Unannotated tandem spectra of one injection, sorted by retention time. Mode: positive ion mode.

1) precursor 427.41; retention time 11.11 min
185.05/36
213.13/9
299.18/10
301.15/18
307.24/6
309.21/100
311.30/29
313.23/26
314.11/20
315.07/29
324.41/21
331.84/7
358.80/10
366.28/8
367.26/14
369.12/9
380.26/7
381.08/26
382.22/15
383.16/12
384.12/7
391.03/12
398.15/8
398.85/6
408.26/62
409.18/72
410.22/38
411.21/5

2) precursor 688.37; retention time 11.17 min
309.35/11
397.30/12
405.23/11
413.26/10
415.29/12
429.02/10
430.02/16
431.03/37
432.05/34
433.19/26
515.47/14
524.46/19
559.42/15
573.43/13
619.15/14
620.81/10
629.20/14
641.02/25
642.06/13
642.86/15
650.81/16
651.46/17
652.34/26
653.33/26
668.76/40
669.46/52
670.29/70
671.18/100

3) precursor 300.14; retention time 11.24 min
94.99/12
109.02/14
110.92/10
123.03/9
137.07/8
169.04/9
170.93/15
186.98/25
188.95/14
198.91/43
207.13/18
210.97/27
225.05/26
226.98/9
228.96/10
241.02/10
243.15/34
245.08/14
253.04/13
254.92/31
256.05/12
256.98/15
263.04/13
270.99/48
273.05/10
281.02/100
282.10/55
283.05/56

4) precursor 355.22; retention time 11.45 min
266.97/100
267.95/22
268.93/5
284.31/3
284.81/94
285.82/22
338.98/8
339.95/2

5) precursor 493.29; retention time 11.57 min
295.07/2
346.05/11
394.01/37
448.04/8
465.10/100
474.29/4
475.29/5

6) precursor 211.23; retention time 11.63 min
80.73/14
94.97/8
96.95/8
98.88/7
109.01/8
110.95/9
123.01/8
127.96/15
135.01/4
136.00/9
137.01/10
141.00/4
150.99/6
154.91/12
165.01/11
165.99/6
166.91/18
167.89/6
168.97/10
170.00/6
174.99/18
182.01/8
182.99/20
184.09/4
192.07/15
192.97/100
193.96/17
195.05/7

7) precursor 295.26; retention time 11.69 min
94.96/6
108.96/5
164.97/6
206.91/63
207.96/10
209.02/18
221.10/5
222.99/7
224.86/83
225.87/17
226.92/10
235.09/18
237.07/6
239.09/10
248.14/7
249.05/13
250.06/8
250.97/28
252.04/23
253.14/7
259.13/8
266.06/13
267.05/40
268.14/9
276.15/40
277.08/100
278.07/51
279.12/11

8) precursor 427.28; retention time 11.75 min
170.96/9
185.06/39
299.16/13
301.16/25
307.33/7
309.19/100
311.27/30
313.21/32
314.21/27
315.07/36
316.17/10
324.36/16
339.20/8
358.95/13
366.24/11
367.14/10
369.07/12
380.19/11
381.08/29
382.18/18
383.11/12
384.13/13
390.13/9
391.16/20
397.91/8
408.27/85
409.21/92
410.28/51

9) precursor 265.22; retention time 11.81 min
94.94/5
134.85/29
137.04/4
148.93/14
151.05/4
163.04/4
166.99/6
177.01/10
191.06/4
205.03/7
207.06/6
209.05/7
219.03/15
220.10/7
220.95/15
221.99/8
223.18/5
228.98/19
235.24/4
236.09/5
237.03/9
238.04/4
246.11/24
247.03/100
248.09/20
248.89/33
250.02/10
250.93/8

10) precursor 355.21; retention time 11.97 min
266.98/100
267.95/22
268.94/5
284.84/94
285.82/21
338.99/7
339.99/3

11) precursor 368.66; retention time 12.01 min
147.04/5
149.06/5
189.15/3
220.93/7
229.19/3
241.15/3
243.12/5
255.17/3
256.19/3
257.22/4
271.15/3
280.97/29
298.63/22
301.12/14
309.11/4
311.02/4
322.27/6
323.07/8
324.30/100
325.09/5
327.03/20
331.12/11
332.26/7
333.30/3
349.23/14
350.28/22
351.26/25
352.44/3

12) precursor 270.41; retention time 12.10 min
80.87/3
94.97/5
109.02/3
134.92/18
158.05/28
159.07/5
173.05/4
199.04/4
210.06/3
211.06/4
212.08/3
213.09/8
215.08/4
225.05/5
226.02/8
227.04/10
229.05/7
233.24/3
234.04/5
235.08/3
243.05/5
251.11/19
252.10/64
253.03/34
253.89/100
254.87/60
255.87/12
256.94/7

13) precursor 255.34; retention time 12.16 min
80.87/4
94.97/5
101.94/4
111.00/4
128.96/10
134.88/8
171.04/5
185.10/5
194.01/28
194.99/34
196.05/7
196.97/6
199.08/10
209.00/7
210.04/4
211.02/9
212.06/7
213.15/6
219.07/14
220.13/5
226.09/4
227.06/11
228.06/4
236.13/21
237.03/100
238.07/29
238.99/4
240.15/4

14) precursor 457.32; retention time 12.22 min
213.05/9
311.18/14
315.19/47
316.18/15
329.16/10
330.15/9
331.19/16
339.31/21
345.17/16
389.04/20
396.24/12
397.29/8
398.14/8
399.15/20
400.27/19
409.98/15
410.98/29
412.08/25
413.13/16
414.22/14
419.94/19
421.07/29
422.11/14
427.88/10
428.77/22
438.16/77
439.14/100
440.29/47

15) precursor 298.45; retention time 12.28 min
94.87/15
96.96/7
109.00/13
110.99/8
122.99/10
158.06/25
186.13/36
187.04/16
199.02/31
207.15/8
210.99/19
225.07/22
227.02/12
239.06/9
241.10/7
243.19/26
252.05/8
253.00/14
254.00/13
254.96/20
256.17/8
263.15/9
268.13/8
271.01/33
279.12/48
280.16/100
281.05/78
282.17/20

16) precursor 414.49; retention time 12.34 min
170.84/7
185.01/6
188.92/7
227.04/3
299.19/2
301.05/100
302.08/20
303.13/3
326.91/18
344.71/13
395.26/9
396.30/7
397.13/9

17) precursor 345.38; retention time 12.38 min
197.07/3
199.05/4
213.10/3
214.03/100
215.10/26
227.13/4
228.17/9
229.15/4
241.17/7
247.05/7
255.18/9
273.23/5
283.34/8
284.21/3
285.11/4
287.02/7
298.24/5
299.01/7
300.10/5
301.04/18
301.98/4
309.12/4
310.13/4
326.16/31
327.13/51
328.08/45
329.09/22
330.12/3

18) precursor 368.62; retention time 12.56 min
147.00/6
149.00/6
187.15/4
220.79/6
227.14/4
237.05/4
241.19/4
243.16/5
257.21/6
278.97/3
281.01/29
283.15/3
295.05/5
298.71/22
300.90/7
311.08/5
322.15/5
322.96/8
324.27/100
325.27/4
327.07/25
331.17/10
332.06/6
332.90/4
341.11/4
349.20/20
350.25/30
351.16/33

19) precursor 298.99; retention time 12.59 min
94.91/17
109.00/13
110.95/10
123.01/10
158.05/41
169.03/9
186.11/50
187.13/20
199.00/30
207.12/12
211.00/27
225.03/28
226.01/10
227.05/15
239.10/9
240.97/9
243.18/30
252.99/16
254.04/20
254.98/30
256.14/14
257.08/10
263.09/16
269.98/10
270.97/47
280.12/93
281.09/100
282.06/59

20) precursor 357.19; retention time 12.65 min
266.96/48
267.98/100
268.96/65
269.95/14
270.91/3
284.85/39
285.87/89
286.84/60
287.84/11
338.15/2
339.04/4
340.21/30
341.06/6

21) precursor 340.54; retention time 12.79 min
185.01/2
213.09/2
227.18/2
241.15/2
247.26/2
255.26/2
265.15/3
269.22/2
283.19/3
285.17/3
294.96/3
296.19/5
299.05/3
303.13/3
304.23/20
305.26/4
321.18/7
322.23/49
323.20/13
324.02/4
324.94/100

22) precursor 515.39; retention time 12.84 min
367.23/4
368.25/4
369.18/3
388.25/3
395.33/5
396.29/15
397.16/3
416.32/3
427.26/3
444.24/10
446.99/7
455.31/3
457.26/4
468.13/3
469.10/12
470.04/5
470.54/3
471.29/8
472.33/3
478.09/4
479.02/14
480.20/6
486.52/7
487.29/100
488.35/30
496.26/28
497.25/44
498.34/15

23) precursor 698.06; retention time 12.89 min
295.10/2
311.27/100
312.27/18
313.33/2
369.01/2
386.43/2
397.32/3
411.35/4
423.38/3
425.27/14
439.34/4
453.38/4
537.31/2
549.50/3
550.41/2
551.50/8
628.96/3
636.38/2
650.78/6
651.98/6
653.12/3
661.13/7
662.57/3
663.40/2
678.68/22
679.32/36
680.36/23
681.33/8

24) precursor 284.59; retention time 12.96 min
94.99/4
96.86/3
108.98/4
111.02/2
121.00/2
123.03/3
135.03/4
149.07/2
186.99/3
211.12/4
213.04/2
222.90/4
229.20/5
239.03/2
240.14/13
241.06/3
266.08/18
267.04/12
268.03/5
268.92/100

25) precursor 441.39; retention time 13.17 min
170.87/5
185.04/13
213.03/8
311.12/2
313.29/5
315.07/100
316.16/12
369.04/3
372.92/3
381.27/3
383.10/3
395.03/6
396.10/4
397.17/3
399.20/4
405.04/8
422.18/13
423.12/29
424.15/10

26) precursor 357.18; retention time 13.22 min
266.95/46
267.97/100
268.95/64
269.94/14
270.92/3
284.88/41
285.88/83
286.86/58
287.85/10
338.17/3
339.08/4
340.25/33
341.05/6

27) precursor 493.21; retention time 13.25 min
247.08/2
294.97/2
346.08/12
394.01/35
422.21/2
448.14/8
465.13/100
474.30/3
475.23/5

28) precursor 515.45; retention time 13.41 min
367.21/4
368.29/3
395.30/7
396.19/17
397.21/5
399.11/3
415.26/3
416.16/4
444.17/10
446.77/5
447.31/3
455.42/3
457.23/4
468.13/5
469.00/9
470.09/8
471.24/7
472.27/3
478.04/3
478.55/3
479.19/10
480.21/3
486.26/4
487.24/100
488.33/31
496.26/18
497.22/40
498.29/11

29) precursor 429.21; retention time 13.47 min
309.23/9
311.27/22
340.98/100
341.97/16
357.53/2
358.58/78
359.52/14
410.13/5
411.14/7

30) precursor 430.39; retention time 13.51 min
311.27/98
312.30/12
340.96/100
341.97/34
342.95/14
358.58/78
359.68/24
360.66/9
371.20/2
411.14/5
412.16/4
413.12/3

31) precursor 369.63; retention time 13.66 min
134.96/6
146.90/5
149.03/6
189.06/4
220.94/3
229.12/3
233.26/3
243.13/8
257.20/6
278.95/4
280.99/41
281.98/8
298.60/23
299.15/5
301.15/11
309.20/4
311.08/6
322.99/8
324.27/100
325.29/27
327.08/22
328.14/5
331.15/5
333.12/6
340.87/4
350.33/14
351.13/33
352.32/35

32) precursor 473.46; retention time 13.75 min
198.98/16
199.92/100
200.93/10
212.96/11
214.07/3
253.01/5
255.11/3
267.06/46
268.01/32
269.02/7
281.07/13
293.19/6
311.34/4
321.22/5
323.13/7
335.15/41
336.14/13
337.18/15
349.23/3
391.31/3
405.16/6
415.20/2
426.73/3
428.95/3
436.97/3
454.34/7
455.27/12
456.18/4

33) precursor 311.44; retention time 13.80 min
108.96/4
111.00/3
120.97/4
134.88/66
135.99/4
142.80/6
149.04/3
160.97/100
162.06/11
163.13/3
176.93/35
178.02/4
198.94/4
203.02/12
219.15/4
237.05/12
251.06/3
255.02/27
256.02/6
265.13/4
266.16/3
266.98/7
268.11/3
275.22/6
283.04/4
292.18/7
293.11/36
294.16/13

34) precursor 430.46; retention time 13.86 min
311.28/97
312.29/14
340.95/100
341.97/34
342.94/13
358.61/79
359.71/26
360.72/9
411.17/5
412.21/3
413.13/2

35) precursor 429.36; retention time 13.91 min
309.26/8
311.27/65
340.96/100
341.96/20
358.62/84
359.71/13
371.12/2
410.15/4
411.17/6
412.23/2

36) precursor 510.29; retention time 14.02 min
227.13/3
253.14/3
254.26/4
311.11/3
346.15/8
347.18/3
363.18/3
365.21/2
410.04/29
411.03/8
438.21/2
441.02/4
442.86/5
449.35/3
451.23/5
453.09/3
463.06/5
464.14/11
465.13/9
466.40/3
473.13/6
474.24/4
475.21/3
481.14/100
482.18/26
491.23/30
492.20/24
493.13/57

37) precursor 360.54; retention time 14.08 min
213.06/11
214.11/5
228.13/17
229.14/5
230.09/5
240.22/5
268.26/14
269.20/6
270.04/9
271.04/13
272.02/12
287.02/5
288.00/10
288.90/15
289.94/9
292.90/5
299.20/5
301.16/5
303.02/5
314.95/14
316.27/5
317.04/7
319.08/9
324.91/6
332.94/5
341.30/100
342.21/49
343.10/46

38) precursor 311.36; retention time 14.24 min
96.95/4
109.00/3
110.98/3
121.01/4
134.90/67
135.98/4
142.88/5
149.07/3
160.96/100
162.04/10
163.05/2
174.00/2
176.97/31
178.01/3
199.05/4
203.09/13
219.18/4
237.04/12
255.02/29
256.02/5
265.08/4
266.97/5
268.11/4
275.16/7
283.09/4
292.17/8
293.09/33
294.13/11

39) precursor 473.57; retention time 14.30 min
198.98/17
199.92/100
200.94/10
212.99/12
253.15/4
255.11/3
267.05/47
267.98/34
269.04/7
281.08/14
293.17/5
311.36/6
321.20/5
323.22/6
335.16/42
336.19/15
337.16/15
357.06/3
361.22/3
391.28/3
404.68/8
405.48/8
415.06/7
429.18/3
437.12/4
454.25/5
455.22/13
456.29/7

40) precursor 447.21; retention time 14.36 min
200.01/5
283.30/4
288.69/4
311.06/2
335.26/2
337.18/12
338.27/2
342.03/3
359.75/2
378.91/5
387.18/2
388.05/2
389.06/3
400.98/4
402.10/2
403.10/3
411.27/4
428.22/9
429.54/79
430.07/100
430.94/41
432.02/3

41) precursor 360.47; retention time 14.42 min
212.97/13
214.13/6
228.07/22
229.14/4
230.11/7
231.05/5
240.27/5
268.29/16
269.00/18
269.97/14
270.93/27
272.04/7
286.90/11
287.92/12
288.82/25
289.89/6
299.09/5
301.14/8
303.05/4
315.05/13
316.08/5
316.98/4
319.16/5
324.06/4
325.06/7
341.32/100
342.36/21
343.13/46

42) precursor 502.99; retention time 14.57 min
177.04/4
221.08/14
238.81/6
280.97/100
298.61/64
299.12/5
341.05/11
358.72/9
375.18/4
387.11/3
414.92/33
434.88/7
443.27/4
445.29/4
456.01/4
456.86/8
457.60/5
458.39/3
459.27/6
465.23/2
466.07/4
466.84/6
467.50/4
474.66/5
484.03/13
485.00/37
485.70/5
486.30/6

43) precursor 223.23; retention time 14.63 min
72.88/2
96.84/2
135.01/3
149.02/5
160.97/5
162.86/6
164.92/4
166.99/3
177.05/5
178.92/6
180.01/2
180.93/3
187.02/4
192.96/5
194.00/3
195.03/5
204.09/5
204.99/27
206.02/4
206.94/100
207.94/5
208.87/50
210.86/7

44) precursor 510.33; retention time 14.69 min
227.14/5
253.11/2
254.29/3
311.08/4
327.24/3
346.11/8
362.20/2
363.19/2
365.19/3
410.01/29
411.12/10
440.99/4
442.82/5
449.29/3
451.21/6
453.17/4
463.10/6
464.14/11
465.12/10
466.04/2
473.13/5
474.09/3
475.05/7
481.11/100
482.17/29
491.17/30
492.17/28
493.12/67

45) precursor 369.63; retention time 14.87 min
135.02/4
146.95/8
148.93/7
161.10/4
233.23/4
243.25/9
257.12/5
261.01/4
280.98/51
281.98/8
287.29/3
298.63/34
299.75/6
301.20/13
309.21/4
311.12/5
312.12/4
313.19/3
323.05/8
324.30/100
325.27/28
327.04/25
328.15/5
331.21/4
333.23/6
350.29/9
351.20/34
352.35/31

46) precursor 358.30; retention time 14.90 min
266.98/21
267.99/18
268.97/100
269.94/18
270.94/9
284.87/17
285.91/18
286.84/82
287.83/17
288.80/5
314.27/3
339.17/4
340.35/35
341.20/17
342.10/3

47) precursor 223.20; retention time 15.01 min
72.88/2
96.82/3
124.90/2
135.01/3
148.91/5
160.81/5
162.94/7
164.92/4
166.89/4
176.99/5
178.88/6
180.00/3
181.03/3
187.13/3
192.87/5
194.00/3
195.01/6
204.07/6
204.99/29
206.00/4
206.92/100
207.93/7
208.88/47
209.92/2
210.85/7

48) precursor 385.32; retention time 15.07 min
184.97/6
213.12/7
227.12/9
236.92/6
271.98/89
273.11/22
283.27/6
286.15/6
287.05/37
288.13/5
295.17/10
297.28/11
313.01/6
316.99/6
324.30/100
325.26/19
327.17/11
338.76/12
340.20/17
341.20/6
342.16/5
343.17/9
349.13/10
356.11/5
357.16/6
366.22/41
367.20/84
368.22/27

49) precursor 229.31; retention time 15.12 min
80.73/7
88.89/6
95.00/3
96.97/11
102.85/8
104.84/22
109.01/5
116.94/3
145.02/5
150.90/100
151.88/7
154.94/18
158.95/6
169.02/4
171.97/4
172.97/13
174.97/10
183.00/5
184.97/9
186.02/6
187.08/7
193.07/14
194.07/5
200.98/9
210.06/19
210.95/54
212.06/26
213.06/5

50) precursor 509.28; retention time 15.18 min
197.11/2
226.22/4
227.19/4
253.08/2
281.28/2
283.15/2
311.07/4
346.04/12
362.17/4
410.03/40
438.18/2
440.97/8
450.30/3
451.17/3
462.36/6
463.15/8
464.12/12
465.27/3
472.97/7
474.06/4
480.15/10
481.11/100
482.12/4
490.25/25
491.27/43
492.38/13

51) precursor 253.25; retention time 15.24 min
109.01/5
134.95/10
137.01/4
174.97/9
176.93/9
180.98/4
184.98/5
191.01/4
193.05/16
194.07/27
194.98/27
195.95/11
197.03/10
207.08/9
208.88/25
210.02/13
211.10/10
212.03/4
217.11/12
224.06/5
224.88/33
225.94/6
234.03/35
235.02/100
235.96/20
237.02/20
242.84/19
243.94/5

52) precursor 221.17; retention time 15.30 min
72.78/51
80.83/15
90.83/25
120.97/6
132.88/43
137.03/10
147.03/6
151.00/6
154.94/6
161.06/12
162.95/17
163.98/7
164.91/57
175.03/15
175.96/10
176.91/47
177.99/8
179.05/15
185.04/7
191.97/11
193.01/46
194.03/6
202.01/19
202.97/100
204.02/23
204.95/32
206.00/9
206.89/13

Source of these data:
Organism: Penicillium allii
Instrument: LTQ FT
Sample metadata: material: microbial culture; method: flow-probe liquid microjunction sampling, LTQ FT, MS1
Data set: 40 Microbial Strains Worldwide Real-Time Metabolomics Using Flow-Probe Raw Thermo Files
